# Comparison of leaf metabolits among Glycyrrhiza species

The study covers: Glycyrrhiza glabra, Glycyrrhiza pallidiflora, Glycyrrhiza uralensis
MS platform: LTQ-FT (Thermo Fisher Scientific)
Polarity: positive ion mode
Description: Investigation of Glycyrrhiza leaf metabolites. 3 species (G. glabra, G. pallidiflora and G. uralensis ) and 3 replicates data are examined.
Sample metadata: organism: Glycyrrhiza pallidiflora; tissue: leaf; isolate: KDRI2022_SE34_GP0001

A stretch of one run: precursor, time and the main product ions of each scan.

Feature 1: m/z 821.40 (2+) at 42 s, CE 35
[668.52:68.6  682.25:46.0  682.92:42.3  691.06:32.0  799.04:35.8  804.62:60.3  812.75:100.0  1169.43:40.4  1226.53:52.7  1246.58:33.0]

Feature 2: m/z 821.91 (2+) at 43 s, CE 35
[668.54:52.8  682.51:71.9  738.97:45.1  804.60:66.0  812.49:42.5  813.28:100.0  1133.57:29.4  1169.49:35.2  1226.54:32.6  1246.60:33.0]

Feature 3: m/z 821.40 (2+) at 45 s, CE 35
[668.54:40.4  682.25:33.7  683.07:28.8  733.57:26.1  738.84:22.9  804.28:32.5  812.76:100.0  1169.52:22.6  1226.50:33.7  1246.65:23.6]

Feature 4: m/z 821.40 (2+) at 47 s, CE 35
[668.28:46.3  682.21:65.5  739.04:64.0  799.19:46.1  804.14:63.0  812.74:100.0  1133.51:52.2  1169.52:56.5  1226.51:60.6  1246.58:41.0]

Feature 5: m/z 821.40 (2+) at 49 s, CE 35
[668.47:64.6  682.50:85.9  725.14:26.7  739.04:44.1  804.12:64.0  812.79:100.0  1133.54:36.2  1169.51:42.6  1226.55:58.8  1246.63:35.0]

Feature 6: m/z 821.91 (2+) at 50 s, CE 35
[669.09:36.9  682.26:60.8  682.98:54.8  738.83:51.4  804.25:60.5  812.73:100.0  813.61:42.9  1169.53:42.4  1226.42:50.0  1246.57:37.7]

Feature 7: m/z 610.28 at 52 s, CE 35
[195.06:15.4  366.31:12.6  397.22:69.8  398.23:57.5  436.15:13.8  437.17:9.5  448.20:100.0  449.19:76.7  577.25:11.1  578.32:19.9]

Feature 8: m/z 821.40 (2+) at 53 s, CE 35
[668.55:47.1  682.53:71.0  733.67:35.6  739.04:50.6  804.31:65.4  812.41:41.0  813.10:100.0  1169.46:37.4  1226.49:39.7  1246.58:35.3]

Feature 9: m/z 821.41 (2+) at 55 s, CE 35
[668.63:65.6  682.54:94.7  733.59:31.7  739.00:55.5  804.23:56.2  812.75:100.0  813.66:34.7  1169.58:33.0  1226.44:45.2  1246.69:38.0]

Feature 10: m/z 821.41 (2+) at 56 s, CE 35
[668.55:84.5  682.53:100.0  725.04:43.1  739.07:68.5  804.17:65.0  812.71:93.3  1133.47:39.1  1169.46:61.1  1226.53:70.6  1246.65:57.7]

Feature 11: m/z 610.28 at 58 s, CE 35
[195.10:15.6  365.25:10.7  368.23:9.9  397.27:80.4  398.30:30.8  436.15:14.3  448.24:100.0  449.23:40.8  577.27:15.7  578.29:11.9]

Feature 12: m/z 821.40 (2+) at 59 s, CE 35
[668.38:44.5  682.19:80.6  733.56:39.9  739.02:55.8  804.48:47.0  812.38:50.2  813.03:100.0  1133.54:44.4  1169.45:53.7  1226.50:56.2]

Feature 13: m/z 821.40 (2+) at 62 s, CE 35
[668.41:72.5  682.49:75.6  738.84:34.1  804.55:50.4  812.76:100.0  1070.44:25.2  1133.53:32.6  1169.47:41.4  1226.51:50.7  1246.58:39.2]

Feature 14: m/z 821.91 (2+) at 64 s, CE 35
[668.52:58.3  682.33:52.5  682.95:42.2  739.07:40.4  804.62:72.2  812.44:75.9  813.09:100.0  1169.48:46.9  1226.58:44.6  1246.63:44.4]

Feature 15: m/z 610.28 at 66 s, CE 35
[195.14:14.1  365.26:10.4  368.19:10.1  397.21:73.0  398.24:37.5  436.04:14.2  448.20:100.0  449.21:47.5  577.28:15.1  578.31:12.8]

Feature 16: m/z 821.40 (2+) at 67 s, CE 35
[668.55:84.2  682.54:100.0  739.03:67.5  804.16:79.6  812.43:47.3  813.10:78.9  1133.61:43.5  1169.51:46.9  1226.54:57.3  1246.62:51.5]

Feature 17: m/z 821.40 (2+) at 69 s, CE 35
[668.56:81.4  682.33:64.9  739.12:49.0  804.27:87.2  812.41:78.6  813.13:100.0  1133.49:56.3  1169.46:57.0  1226.47:54.2  1246.66:58.5]

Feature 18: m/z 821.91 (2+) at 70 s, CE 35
[668.62:57.0  682.54:71.7  739.08:39.1  804.16:38.8  804.95:24.8  812.74:100.0  813.59:26.7  1169.50:34.5  1226.53:32.1  1246.51:29.0]

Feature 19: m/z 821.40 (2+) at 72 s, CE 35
[668.54:75.6  682.42:100.0  733.51:37.9  739.12:63.6  804.49:80.9  812.43:41.3  813.09:72.1  1169.50:53.6  1226.53:61.5  1246.60:43.9]

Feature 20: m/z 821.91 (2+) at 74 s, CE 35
[668.38:36.2  682.31:33.1  683.07:32.5  733.64:30.1  739.12:35.5  804.20:40.0  812.72:100.0  813.60:39.8  1169.49:28.7  1226.46:32.1]

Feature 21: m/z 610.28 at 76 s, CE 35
[195.07:18.7  366.23:10.8  397.23:59.6  398.23:71.2  436.19:12.4  437.28:13.7  448.24:100.0  449.24:96.7  577.50:13.0  578.39:22.2]

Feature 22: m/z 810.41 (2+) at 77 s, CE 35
[665.86:8.6  679.99:54.7  722.59:15.2  736.57:100.0  788.03:17.7  793.53:7.2  1065.46:8.0  1164.54:21.2  1165.57:8.0  1221.63:8.5]

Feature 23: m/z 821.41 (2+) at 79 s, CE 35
[668.54:56.2  682.26:44.2  682.91:39.9  739.02:50.5  804.28:34.9  812.67:100.0  813.60:32.1  1169.45:27.6  1226.51:39.1  1246.60:33.4]

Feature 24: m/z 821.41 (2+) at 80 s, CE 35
[478.25:35.5  668.58:49.9  682.55:86.7  738.93:63.0  804.50:60.8  812.73:100.0  1133.48:38.4  1169.54:44.0  1226.49:53.3  1246.60:50.5]

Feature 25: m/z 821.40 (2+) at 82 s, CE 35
[668.93:40.0  682.22:47.4  682.95:32.0  724.98:32.3  804.52:59.6  812.76:100.0  1169.46:50.0  1226.51:45.6  1227.49:33.1  1246.61:41.5]

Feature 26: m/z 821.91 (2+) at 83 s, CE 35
[677.00:29.9  682.53:72.6  733.72:28.4  804.35:44.5  812.75:100.0  813.63:34.1  1133.53:26.3  1169.51:33.1  1226.56:35.9  1246.62:32.5]

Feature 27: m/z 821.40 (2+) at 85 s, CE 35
[668.43:55.5  682.50:100.0  733.55:41.3  739.17:40.9  804.17:79.5  812.68:89.1  1133.55:33.7  1169.49:48.0  1226.47:54.7  1246.57:59.6]

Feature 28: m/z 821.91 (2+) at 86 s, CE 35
[668.57:53.1  677.12:27.1  682.25:56.6  738.96:47.2  804.47:59.8  812.74:100.0  813.51:28.3  1169.46:31.0  1226.43:40.2  1246.62:33.4]

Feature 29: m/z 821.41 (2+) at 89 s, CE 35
[668.29:45.1  677.12:41.0  682.59:100.0  739.06:54.7  804.19:80.5  812.46:58.3  813.14:89.3  1169.51:50.9  1226.51:51.5  1246.60:56.4]

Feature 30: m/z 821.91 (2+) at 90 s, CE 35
[668.57:44.8  682.51:74.9  733.72:32.8  739.11:35.1  804.69:54.8  812.76:100.0  813.56:37.0  1133.54:33.1  1169.49:37.6  1226.51:43.9]

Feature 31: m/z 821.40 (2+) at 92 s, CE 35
[668.31:57.8  682.23:72.6  682.89:54.7  804.10:97.9  812.41:68.3  813.16:100.0  1133.51:49.9  1169.58:49.5  1226.52:87.9  1227.57:44.1]

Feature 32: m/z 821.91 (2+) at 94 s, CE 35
[668.47:53.2  682.29:41.6  733.62:26.1  739.06:36.2  804.63:52.9  812.75:100.0  813.50:28.1  1169.49:29.1  1226.50:35.4  1246.63:33.1]

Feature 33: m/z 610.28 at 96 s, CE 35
[195.09:12.8  365.23:9.0  368.14:10.1  397.22:72.6  398.25:37.0  436.10:14.4  448.21:100.0  449.23:49.7  577.30:13.7  578.28:12.3]

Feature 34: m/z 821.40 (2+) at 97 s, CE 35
[668.31:32.0  668.98:26.0  682.27:42.5  738.81:27.9  804.20:40.6  812.74:100.0  1133.48:37.1  1169.49:38.6  1226.49:38.4  1246.58:45.3]

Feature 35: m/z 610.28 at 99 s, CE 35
[195.10:17.7  365.19:10.2  368.21:9.6  397.27:70.6  398.26:49.3  436.19:12.5  448.23:100.0  449.31:71.0  577.27:12.8  578.35:17.8]

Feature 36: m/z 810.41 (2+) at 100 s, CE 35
[665.82:11.5  679.98:56.1  722.65:14.6  736.51:100.0  788.04:20.4  793.23:8.2  1065.47:9.5  1164.51:21.2  1165.56:8.7  1221.55:8.0]

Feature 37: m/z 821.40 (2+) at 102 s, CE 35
[668.50:47.4  682.54:73.1  738.83:25.3  804.57:48.4  812.77:100.0  813.67:25.6  1133.50:28.4  1169.47:31.2  1226.66:33.6  1246.59:32.8]

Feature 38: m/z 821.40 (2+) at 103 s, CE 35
[668.48:55.0  682.56:71.3  733.58:25.5  739.00:37.4  804.23:51.5  812.74:100.0  1133.55:30.3  1169.48:34.4  1226.59:43.9  1246.63:36.9]

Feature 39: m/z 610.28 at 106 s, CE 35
[195.04:14.4  365.26:10.1  368.20:9.9  397.23:74.5  398.27:41.3  436.22:13.3  448.22:100.0  449.22:59.1  577.26:14.1  578.27:15.2]

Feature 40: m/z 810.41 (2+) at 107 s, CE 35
[666.03:17.5  680.00:55.0  722.60:15.7  736.55:100.0  787.91:16.1  793.54:4.8  1065.52:8.3  1164.52:20.7  1165.52:8.9  1221.55:7.8]

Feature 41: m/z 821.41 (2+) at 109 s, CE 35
[668.29:47.9  682.30:52.5  798.88:20.8  804.27:62.4  812.69:100.0  1133.54:25.6  1169.47:28.4  1226.55:40.9  1246.61:31.7  1247.52:20.5]

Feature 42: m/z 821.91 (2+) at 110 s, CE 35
[668.54:38.9  682.59:67.1  733.64:26.4  804.24:57.1  804.94:35.5  812.76:100.0  813.57:37.0  1169.49:31.7  1226.50:35.0  1246.58:29.2]

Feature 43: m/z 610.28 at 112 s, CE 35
[195.07:14.0  365.25:10.0  366.25:7.9  397.25:72.5  398.30:44.4  436.20:12.6  448.24:100.0  449.22:60.9  577.28:14.6  578.27:16.1]

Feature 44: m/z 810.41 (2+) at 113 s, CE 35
[666.01:15.9  680.01:55.9  722.43:11.7  736.57:100.0  788.06:19.8  793.47:7.2  1065.45:9.0  1164.53:19.8  1165.63:7.6  1221.62:10.3]

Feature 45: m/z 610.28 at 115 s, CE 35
[195.10:13.5  236.16:8.8  365.22:9.5  397.23:71.3  398.26:44.5  436.23:13.0  448.21:100.0  449.22:58.3  577.31:12.9  578.30:14.0]

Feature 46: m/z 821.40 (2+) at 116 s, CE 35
[668.43:100.0  682.21:88.6  690.91:48.0  804.07:90.0  812.38:75.1  813.02:90.5  1133.49:51.1  1169.48:58.5  1226.52:86.0  1246.74:65.6]

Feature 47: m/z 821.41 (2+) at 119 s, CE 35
[668.15:58.4  668.80:49.7  682.50:100.0  739.05:63.8  804.56:84.3  812.43:82.7  813.08:99.4  1169.52:66.1  1226.53:57.1  1246.72:53.2]

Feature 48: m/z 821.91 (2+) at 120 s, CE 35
[668.53:49.8  682.27:56.5  733.71:30.1  739.08:43.9  804.59:46.5  812.77:100.0  1133.50:25.3  1169.52:31.5  1226.54:34.6  1246.64:29.6]

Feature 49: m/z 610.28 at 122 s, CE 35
[195.09:13.1  365.25:9.5  368.24:8.3  397.27:75.3  398.29:21.1  436.20:13.1  448.28:100.0  449.25:22.9  577.31:15.5  578.37:7.1]

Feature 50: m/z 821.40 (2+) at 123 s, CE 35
[668.59:84.3  682.56:100.0  739.01:48.7  804.49:66.1  812.40:47.4  813.12:69.3  1133.57:36.7  1169.49:47.7  1226.53:47.6  1246.54:45.7]

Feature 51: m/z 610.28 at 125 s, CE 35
[195.08:15.9  365.30:10.0  397.23:69.6  398.25:55.5  436.20:14.1  437.20:9.7  448.22:100.0  449.21:74.4  577.24:13.6  578.29:17.9]

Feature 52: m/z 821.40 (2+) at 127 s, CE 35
[668.29:38.4  682.29:52.5  682.93:29.8  739.08:44.8  804.16:66.3  812.71:100.0  1133.64:33.7  1169.45:40.8  1226.50:44.4  1246.59:33.2]

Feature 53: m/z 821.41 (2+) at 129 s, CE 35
[668.50:70.2  682.50:96.7  739.04:69.4  799.15:41.8  804.67:41.7  812.71:100.0  1133.50:42.5  1169.44:44.7  1226.47:57.1  1246.63:57.3]

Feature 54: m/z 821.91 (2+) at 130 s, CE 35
[478.22:31.9  668.54:70.4  682.33:69.8  682.98:37.8  725.21:32.5  804.64:50.9  813.08:100.0  1133.63:35.0  1226.52:46.6  1246.55:38.9]

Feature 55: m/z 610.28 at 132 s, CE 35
[195.06:16.5  365.22:11.4  368.22:9.7  397.27:67.5  398.27:45.6  436.22:13.2  448.26:100.0  449.31:63.2  577.32:13.3  578.27:16.0]

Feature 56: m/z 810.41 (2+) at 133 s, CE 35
[666.01:18.2  680.01:56.8  722.57:18.5  736.54:100.0  788.11:18.9  793.21:8.6  1065.43:9.3  1164.54:18.3  1165.60:7.7  1221.53:10.7]

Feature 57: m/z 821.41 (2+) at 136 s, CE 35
[668.55:53.7  677.11:29.2  682.51:60.7  799.11:33.7  804.16:48.3  812.68:100.0  813.59:39.5  1133.56:29.1  1169.53:32.6  1226.43:33.2]

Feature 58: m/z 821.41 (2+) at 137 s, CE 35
[668.55:52.9  682.51:72.6  739.00:50.9  804.27:65.1  812.68:100.0  1133.52:43.3  1169.46:42.6  1226.49:49.9  1227.60:32.4  1246.61:38.9]

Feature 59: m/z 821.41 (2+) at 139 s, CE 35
[668.50:73.6  682.16:78.0  738.77:38.4  804.15:67.3  812.43:41.2  813.08:100.0  1133.45:40.2  1169.49:52.7  1226.54:60.5  1246.62:41.2]

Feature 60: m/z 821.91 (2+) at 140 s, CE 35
[668.52:56.4  682.52:86.0  733.66:47.8  739.24:48.3  804.22:48.0  812.44:52.6  813.11:100.0  1169.44:44.6  1226.49:48.0  1246.68:40.0]

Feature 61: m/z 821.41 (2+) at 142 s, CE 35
[668.60:41.7  682.48:77.8  690.93:30.9  725.08:34.1  739.08:38.6  804.04:41.7  812.70:100.0  1169.46:31.2  1226.53:34.8  1246.65:34.5]

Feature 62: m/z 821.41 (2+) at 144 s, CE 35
[668.51:60.3  682.30:74.6  739.23:44.2  804.49:52.0  812.42:65.1  813.08:100.0  1133.50:35.5  1169.54:50.1  1226.55:44.3  1246.63:41.5]

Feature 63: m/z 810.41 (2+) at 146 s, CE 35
[666.03:15.1  680.00:51.3  722.58:15.0  736.52:100.0  788.08:18.0  793.53:8.2  1065.51:8.0  1164.49:19.5  1165.56:7.8  1221.53:7.7]

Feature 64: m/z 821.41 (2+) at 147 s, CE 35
[668.58:62.2  682.31:62.5  683.00:39.9  738.99:49.8  804.53:66.4  812.43:46.5  813.12:100.0  1169.50:42.3  1226.52:32.9  1246.66:39.5]

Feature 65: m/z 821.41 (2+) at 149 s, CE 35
[668.47:59.4  682.26:52.3  725.00:36.6  738.77:35.2  804.58:49.2  812.71:100.0  1133.53:42.9  1169.51:40.2  1226.50:41.4  1246.60:38.0]

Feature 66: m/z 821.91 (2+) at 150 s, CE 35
[669.00:30.0  682.53:91.6  733.66:28.6  739.52:30.5  804.58:67.8  812.41:46.0  813.13:100.0  1169.52:34.4  1226.54:43.8  1246.58:33.7]

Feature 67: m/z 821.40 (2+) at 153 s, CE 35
[668.50:100.0  682.26:85.4  738.97:57.0  804.25:77.6  812.38:65.2  813.10:95.8  1133.55:64.9  1169.48:71.8  1226.58:52.5  1246.63:62.9]

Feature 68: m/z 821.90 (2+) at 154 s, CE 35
[668.54:50.7  682.49:66.3  725.06:25.2  738.81:29.3  804.20:42.8  812.75:100.0  1133.57:34.1  1169.49:34.6  1226.52:34.1  1246.57:31.7]

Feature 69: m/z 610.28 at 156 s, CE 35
[195.07:15.1  365.22:10.3  368.20:9.1  397.24:73.3  398.36:39.6  436.18:14.7  448.23:100.0  449.23:52.3  577.30:15.7  578.38:14.4]

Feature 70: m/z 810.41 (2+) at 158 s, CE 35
[665.99:12.3  679.97:54.1  722.57:14.2  736.55:100.0  788.03:17.3  793.15:8.8  1065.46:9.1  1164.52:19.1  1165.56:7.6  1221.58:9.5]

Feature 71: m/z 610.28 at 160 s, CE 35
[195.10:15.2  365.24:9.9  368.22:11.3  397.23:72.1  398.28:42.9  436.16:15.3  448.23:100.0  449.23:54.4  577.30:14.1  578.29:16.1]

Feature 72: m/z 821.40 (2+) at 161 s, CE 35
[668.45:32.6  682.33:59.0  738.96:33.4  798.84:29.5  804.36:69.2  812.72:100.0  1133.55:35.6  1169.50:37.4  1226.56:47.2  1246.55:34.8]

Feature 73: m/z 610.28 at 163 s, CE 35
[195.06:13.0  365.24:8.9  368.20:10.0  397.24:70.9  398.25:38.4  436.20:13.6  448.24:100.0  449.22:51.3  577.30:14.6  578.29:13.1]

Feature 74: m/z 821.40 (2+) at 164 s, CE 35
[668.53:64.8  682.50:97.8  690.89:36.9  739.02:66.6  804.25:58.0  812.64:100.0  1133.55:53.7  1169.44:43.2  1226.42:48.5  1246.60:43.4]

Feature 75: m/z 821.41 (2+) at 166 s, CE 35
[478.23:24.2  682.50:60.7  691.06:23.3  733.75:28.3  739.13:36.5  804.18:42.4  812.73:100.0  1133.53:23.4  1169.48:33.1  1226.54:33.2]

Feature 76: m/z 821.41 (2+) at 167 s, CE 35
[668.45:87.5  682.56:92.7  739.06:57.1  804.19:69.1  812.40:61.2  813.02:100.0  1133.56:45.6  1169.49:66.7  1226.57:70.3  1246.60:47.1]

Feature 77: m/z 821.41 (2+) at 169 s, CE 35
[668.60:56.4  682.53:82.9  739.03:44.4  804.28:57.5  804.96:35.2  812.78:100.0  1133.47:34.0  1169.50:35.0  1226.45:48.0  1246.53:32.7]

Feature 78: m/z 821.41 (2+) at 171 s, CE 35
[668.49:88.7  682.51:97.7  738.98:46.7  804.57:74.7  812.74:100.0  1133.51:43.7  1169.46:42.5  1226.55:68.1  1227.65:36.1  1246.61:41.3]

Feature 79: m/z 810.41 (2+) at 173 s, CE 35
[666.06:14.4  680.01:49.8  722.39:8.9  736.49:100.0  788.18:17.1  793.51:6.4  1065.44:9.1  1164.52:22.9  1165.63:7.1  1221.58:8.5]

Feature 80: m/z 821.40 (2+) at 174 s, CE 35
[668.54:55.5  682.50:59.6  739.02:35.2  804.33:33.6  805.01:33.5  812.75:100.0  813.55:34.6  1133.56:28.0  1169.51:29.5  1226.50:35.2]

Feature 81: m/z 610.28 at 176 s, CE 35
[195.07:14.3  365.22:10.5  368.22:8.8  397.25:70.2  398.26:38.1  436.20:14.8  448.23:100.0  449.29:49.7  577.32:16.8  578.29:11.9]

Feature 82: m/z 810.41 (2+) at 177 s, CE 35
[666.02:17.9  680.01:58.5  722.43:11.9  736.51:100.0  788.09:18.2  793.53:5.8  1065.49:8.1  1164.52:19.1  1165.60:7.6  1221.58:9.3]

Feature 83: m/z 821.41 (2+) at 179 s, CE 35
[668.42:68.0  682.46:100.0  799.21:34.0  804.23:56.6  812.39:54.0  813.00:97.5  1133.53:32.3  1169.48:44.7  1226.49:60.2  1246.56:39.6]

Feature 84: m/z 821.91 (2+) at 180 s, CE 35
[668.39:27.5  669.05:28.3  682.25:44.6  683.00:32.9  799.11:27.2  804.10:29.3  812.77:100.0  1169.42:29.6  1226.50:36.1  1246.63:27.7]

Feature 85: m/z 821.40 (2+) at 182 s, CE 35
[668.25:31.5  682.36:81.1  733.72:35.6  739.05:39.1  804.22:62.1  812.71:100.0  1133.59:43.1  1169.45:38.7  1226.45:55.1  1246.56:44.4]

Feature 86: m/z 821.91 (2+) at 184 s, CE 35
[668.62:49.1  682.53:77.2  738.99:45.6  804.21:48.6  804.97:42.6  812.77:100.0  813.58:32.1  1133.53:28.7  1169.50:27.3  1226.57:46.4]

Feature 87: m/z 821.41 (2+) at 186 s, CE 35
[668.31:48.2  682.55:82.9  738.95:57.1  799.12:36.9  804.52:67.7  812.71:100.0  1133.53:33.7  1169.48:51.4  1226.52:46.5  1246.60:47.2]

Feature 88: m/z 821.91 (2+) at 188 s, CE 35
[668.56:61.0  682.59:93.1  739.07:37.3  804.19:57.3  805.07:33.5  813.09:100.0  1133.53:41.5  1169.49:41.3  1226.51:44.9  1246.62:33.6]

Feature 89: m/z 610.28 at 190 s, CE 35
[195.12:14.1  365.20:9.9  368.18:10.4  397.25:73.9  398.25:53.0  436.23:12.8  448.23:100.0  449.27:73.7  577.28:12.9  578.29:15.8]

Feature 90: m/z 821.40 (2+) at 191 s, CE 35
[668.48:55.3  677.04:39.4  682.49:74.5  738.91:44.5  804.26:54.6  812.40:51.2  813.20:100.0  1133.52:34.6  1226.57:46.2  1246.63:43.9]

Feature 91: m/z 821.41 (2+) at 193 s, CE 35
[668.61:48.4  682.29:45.3  691.02:26.2  799.19:42.1  804.23:62.4  812.75:100.0  1133.49:27.7  1169.46:32.2  1226.53:39.4  1246.59:29.8]

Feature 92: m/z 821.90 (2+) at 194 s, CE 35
[668.57:50.3  682.25:46.5  682.94:36.7  739.05:34.9  804.23:35.7  812.76:100.0  1133.57:34.7  1169.43:27.6  1226.51:35.3  1246.57:27.3]

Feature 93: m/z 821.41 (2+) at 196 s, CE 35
[668.27:53.3  677.13:38.6  682.57:94.5  733.76:35.1  739.07:42.9  804.24:65.6  812.74:100.0  1169.46:51.3  1226.58:50.4  1246.57:42.6]

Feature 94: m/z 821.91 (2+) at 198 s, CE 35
[668.50:55.4  682.51:82.7  739.18:66.3  799.15:36.8  804.25:54.5  812.37:43.6  813.06:100.0  1169.58:41.2  1226.56:48.1  1246.61:43.8]

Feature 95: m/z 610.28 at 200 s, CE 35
[195.05:15.9  365.27:9.9  368.22:11.1  397.31:77.9  398.26:45.8  436.17:13.2  448.25:100.0  449.33:60.2  577.29:12.8  578.27:15.0]

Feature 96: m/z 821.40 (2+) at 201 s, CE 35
[669.05:34.4  682.57:67.8  739.06:38.9  799.28:27.9  804.25:41.7  812.74:100.0  1169.52:25.2  1226.54:35.9  1227.54:27.3  1246.52:31.1]

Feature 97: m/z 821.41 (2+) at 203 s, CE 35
[668.53:55.0  682.23:45.6  682.86:26.3  738.78:33.3  804.45:44.5  812.74:100.0  1133.61:35.6  1169.51:33.0  1226.42:39.8  1246.57:31.4]

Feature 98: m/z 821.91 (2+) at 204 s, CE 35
[668.18:32.1  682.51:84.0  691.03:31.1  733.62:32.4  739.17:30.6  799.37:30.0  804.84:52.1  812.73:100.0  1169.53:29.6  1246.64:28.6]

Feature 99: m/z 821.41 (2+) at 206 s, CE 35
[668.50:50.5  677.07:28.7  682.48:79.1  739.04:39.4  804.76:61.6  812.73:100.0  813.55:28.8  1169.58:29.7  1226.53:41.6  1246.62:28.8]

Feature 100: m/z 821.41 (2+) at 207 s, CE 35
[668.17:45.9  682.55:78.7  739.04:42.0  804.47:41.0  812.70:100.0  1133.61:30.1  1169.43:39.0  1226.54:47.4  1227.56:27.6  1246.58:32.7]

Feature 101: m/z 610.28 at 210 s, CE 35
[195.10:14.7  365.24:8.9  366.31:8.5  397.29:73.0  398.27:43.2  436.21:11.8  448.21:100.0  449.32:55.6  577.33:13.4  578.32:17.8]

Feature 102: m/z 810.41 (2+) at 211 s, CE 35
[666.02:14.8  679.98:56.2  722.52:15.4  736.51:100.0  788.01:18.0  793.18:8.6  1065.50:10.6  1164.51:20.1  1165.55:8.6  1221.55:9.6]

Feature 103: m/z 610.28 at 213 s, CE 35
[195.09:15.1  365.23:10.1  368.19:9.0  397.25:70.9  398.26:40.9  436.21:13.8  448.24:100.0  449.32:55.7  577.33:15.0  578.31:15.3]

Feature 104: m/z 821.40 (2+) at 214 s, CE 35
[668.47:94.9  677.05:45.2  682.31:100.0  739.05:58.3  804.24:85.2  812.40:74.9  813.05:90.4  1169.49:73.7  1226.58:77.4  1246.53:61.7]

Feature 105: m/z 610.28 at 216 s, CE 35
[195.08:11.9  365.20:10.1  368.21:8.6  397.21:69.3  398.25:31.9  436.20:14.7  448.22:100.0  449.23:43.0  577.26:15.1  578.29:11.8]

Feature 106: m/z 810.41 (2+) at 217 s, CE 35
[666.01:16.4  679.99:55.6  722.53:13.1  736.51:100.0  788.06:19.1  793.18:9.9  1065.50:7.9  1164.52:22.5  1165.58:7.3  1221.54:9.6]

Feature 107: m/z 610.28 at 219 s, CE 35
[195.08:13.0  365.24:9.0  368.23:8.3  397.22:71.5  398.31:31.3  436.22:13.5  448.23:100.0  449.21:41.4  577.29:15.1  578.29:10.1]

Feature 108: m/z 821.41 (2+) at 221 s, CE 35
[668.45:63.6  682.47:84.1  691.04:28.1  739.05:43.8  804.17:61.7  812.70:100.0  1133.51:35.7  1169.52:39.2  1226.54:43.8  1246.55:36.8]

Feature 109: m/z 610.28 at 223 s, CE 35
[195.10:15.2  365.22:12.6  366.25:12.8  397.27:71.7  398.29:55.7  436.23:14.4  448.25:100.0  449.25:65.0  577.33:13.2  578.28:19.0]

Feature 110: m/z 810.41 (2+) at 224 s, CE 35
[666.03:15.0  680.00:54.2  722.37:10.7  736.51:100.0  788.09:18.7  793.19:9.1  1065.47:6.9  1164.52:21.5  1165.59:8.3  1221.52:8.7]

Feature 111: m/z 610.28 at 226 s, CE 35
[195.09:17.6  365.26:10.5  366.25:8.9  397.23:69.0  398.28:50.5  436.20:13.0  448.21:100.0  449.23:58.8  577.28:13.0  578.36:19.8]

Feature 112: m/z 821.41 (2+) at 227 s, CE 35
[668.53:42.1  682.53:95.8  738.82:26.6  804.61:50.1  812.41:39.9  813.08:100.0  1133.58:29.7  1169.46:37.7  1226.61:51.2  1246.58:41.0]

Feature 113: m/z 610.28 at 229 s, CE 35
[195.11:12.0  365.25:9.6  368.25:9.2  397.25:72.3  398.22:24.0  436.11:14.3  448.23:100.0  449.20:32.3  577.28:15.3  578.29:8.4]

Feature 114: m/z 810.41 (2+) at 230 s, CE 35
[666.05:15.2  679.97:56.6  722.43:11.8  727.71:7.8  736.54:100.0  788.06:15.5  1065.49:10.1  1164.50:20.5  1165.55:7.9  1221.62:8.6]

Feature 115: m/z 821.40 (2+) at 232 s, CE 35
[668.54:45.6  682.63:83.4  738.86:29.5  804.55:44.0  812.77:100.0  813.54:28.0  1133.55:25.6  1169.41:32.3  1226.52:40.0  1246.67:31.1]

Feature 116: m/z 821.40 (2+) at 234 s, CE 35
[668.53:81.5  682.25:88.3  739.01:60.5  804.09:87.4  812.47:62.1  813.14:100.0  1133.45:48.9  1169.50:67.5  1226.47:64.0  1246.61:68.3]

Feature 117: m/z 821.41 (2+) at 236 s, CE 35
[668.30:33.0  682.49:77.1  739.07:47.1  804.26:54.8  805.07:34.8  812.72:100.0  813.50:43.5  1226.53:44.6  1227.54:34.2  1246.62:45.0]

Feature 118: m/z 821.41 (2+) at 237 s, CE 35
[668.49:74.1  682.45:100.0  725.22:54.6  738.99:60.4  804.62:66.9  812.40:52.2  813.15:99.3  1133.56:51.7  1226.61:59.3  1246.59:59.8]
